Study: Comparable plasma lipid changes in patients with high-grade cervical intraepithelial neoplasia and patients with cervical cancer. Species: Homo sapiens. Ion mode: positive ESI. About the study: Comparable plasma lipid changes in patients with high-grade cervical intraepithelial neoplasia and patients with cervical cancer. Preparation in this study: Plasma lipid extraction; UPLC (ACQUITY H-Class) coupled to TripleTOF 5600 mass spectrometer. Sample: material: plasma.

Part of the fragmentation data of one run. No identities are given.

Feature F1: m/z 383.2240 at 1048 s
Peak m/z	301.125	301.130	301.137	301.145	301.157	301.208	383.219
RA	0.263	0.366	1.000	0.789	0.314	0.160	0.314

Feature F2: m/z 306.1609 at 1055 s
Peak m/z	60.066	289.279	306.162
RA	0.034	0.105	1.000

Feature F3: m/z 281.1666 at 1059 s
Peak m/z	149.022	150.023	150.028	151.025	151.028	205.081	206.086	207.085	281.164	281.168
RA	0.477	0.602	0.680	0.641	1.000	0.203	0.203	0.359	0.914	0.680

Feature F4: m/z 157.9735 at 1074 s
Peak m/z	98.960	98.974	98.977	98.982	113.987	116.945	157.972	157.976
RA	0.260	0.523	0.783	0.302	0.132	0.132	0.608	1.000

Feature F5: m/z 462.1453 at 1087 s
Peak m/z	341.028	376.843	429.079	429.087	429.105	445.100	445.112	445.121	445.127	445.139	462.140	462.149
RA	0.132	0.085	0.217	0.217	0.132	0.260	0.651	1.000	0.740	0.434	0.608	1.000

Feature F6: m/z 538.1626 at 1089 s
Peak m/z	88.117	416.044	505.095	521.120	521.136	521.145	538.157	538.164
RA	0.035	0.070	0.070	0.108	0.108	0.178	0.713	1.000

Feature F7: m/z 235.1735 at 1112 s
Peak m/z	128.951	128.956	161.059	235.173
RA	0.417	0.417	0.292	1.000
